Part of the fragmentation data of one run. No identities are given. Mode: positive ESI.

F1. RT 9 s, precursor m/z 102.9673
102.966:84 75.101:33 61.087:51 61.050:100 60.092:51 60.085:51 60.054:51 60.048:84 58.980:33

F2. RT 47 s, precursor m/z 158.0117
158.011:78 140.001:9 98.977:100 98.974:51 97.991:6 54.990:4

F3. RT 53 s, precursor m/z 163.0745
163.075:100 117.071:9 107.078:9 107.069:9 105.033:19 101.096:9 89.061:19 55.058:5

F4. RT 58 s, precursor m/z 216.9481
216.947:26 199.168:10 175.991:10 173.079:10 158.014:100 158.011:37 158.007:42 157.025:10 111.120:10 98.977:31

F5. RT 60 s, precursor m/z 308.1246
308.127:53 308.120:100 225.131:10

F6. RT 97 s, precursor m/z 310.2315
310.231:100 293.186:44 293.174:22 252.138:22

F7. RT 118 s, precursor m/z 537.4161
521.131:49 520.403:49 520.148:100 520.129:49 505.107:49 504.088:76 282.050:49 281.043:49

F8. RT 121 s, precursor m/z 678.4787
678.472:100 661.482:15 617.091:8 616.821:8 615.330:8 611.041:8 595.529:8 594.281:8 590.887:8 574.747:8 569.367:8 316.203:8 291.240:8 128.951:8 104.110:8

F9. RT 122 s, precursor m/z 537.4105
535.544:49 521.122:51 520.396:49 520.145:49 519.404:49 504.151:49 504.117:76 504.101:100 416.038:49 282.055:76 282.048:49 281.052:76 281.045:49 59.060:24

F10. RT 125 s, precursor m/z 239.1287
221.188:24 221.150:24 221.125:24 197.143:49 197.092:49 169.104:49 155.043:49 133.086:76 89.061:100 84.081:49

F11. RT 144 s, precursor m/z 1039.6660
1040.104:4 1039.999:4 1039.931:4 1039.858:4 1039.708:29 1039.699:59 1039.685:63 1039.667:100 1039.653:71 1039.639:62 1039.630:29 1039.589:12

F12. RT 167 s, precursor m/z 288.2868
288.289:100 288.284:58 271.266:33 271.262:29 271.255:25 60.085:4

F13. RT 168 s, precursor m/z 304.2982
304.298:100 287.220:17 287.146:11 199.174:28 199.166:33 113.058:28 111.120:17 111.114:17

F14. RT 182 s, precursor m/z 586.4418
586.451:36 586.437:63 555.831:10 528.417:21 528.404:74 528.394:64 528.388:100 528.375:58 522.364:16 317.264:10

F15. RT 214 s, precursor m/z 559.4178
550.883:39 59.072:39 59.064:100

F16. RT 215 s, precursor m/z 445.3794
429.096:61 341.015:39 59.066:100

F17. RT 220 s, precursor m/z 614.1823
614.182:72 597.504:72 597.497:58 579.489:44 317.270:100 317.257:44 281.245:58

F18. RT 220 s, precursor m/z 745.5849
745.593:70 745.581:100 701.725:5 686.268:5 685.321:5 684.145:5 683.775:5 272.061:5 59.063:5

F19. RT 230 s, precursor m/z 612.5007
612.506:100 612.499:67 595.485:20 595.478:12 595.471:12 315.252:9 279.236:9

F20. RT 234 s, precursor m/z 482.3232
482.323:100 465.386:29 465.377:24 341.309:41 341.296:35

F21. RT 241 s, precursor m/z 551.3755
551.381:78 551.374:100 533.445:6 507.234:3 184.074:6 104.108:3

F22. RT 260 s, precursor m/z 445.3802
445.383:82 445.377:100 429.079:11 341.020:11 59.064:64

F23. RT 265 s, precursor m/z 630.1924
630.196:100 630.189:94 613.192:13 447.117:20 373.109:20 373.093:27 373.084:20 372.100:27 371.106:20 371.100:33 371.095:27 357.063:20 223.074:13

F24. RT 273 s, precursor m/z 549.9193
549.921:100 549.914:94 541.899:9 541.426:15 541.413:9 541.406:18 541.396:27

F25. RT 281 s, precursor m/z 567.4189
567.422:100 549.397:20 487.353:5 457.328:10 429.314:10 349.258:10 283.202:15 95.081:5

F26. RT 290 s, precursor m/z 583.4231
583.430:65 583.419:100 542.175:6 523.246:6 436.071:3 377.276:3 59.064:6 59.059:3

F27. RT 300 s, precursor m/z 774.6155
774.627:66 774.619:51 774.611:100 519.449:4

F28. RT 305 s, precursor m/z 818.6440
818.651:100 818.639:82 756.817:4 289.065:4

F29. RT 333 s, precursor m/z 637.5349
637.976:28 637.965:31 637.954:28 637.558:19 637.540:38 637.526:44 637.519:51 637.508:29 637.487:38 637.480:100 637.472:74 637.455:73 637.444:19 637.312:16

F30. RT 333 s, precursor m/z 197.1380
155.085:80 155.080:100 155.077:100 113.037:39 113.030:39

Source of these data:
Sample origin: Homo sapiens
Preparation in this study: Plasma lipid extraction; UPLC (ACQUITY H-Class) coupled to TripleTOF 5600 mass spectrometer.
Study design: Plasma lipidomics of women with cervical intraepithelial neoplasia grades 1 and 2/3, cervical cancer, and healthy controls. The study asks how plasma lipids change along progression from normal to precancer to cancer.
Material: plasma
Dataset: Comparable plasma lipid changes in patients with high-grade cervical intraepithelial neoplasia and patients with cervical cancer
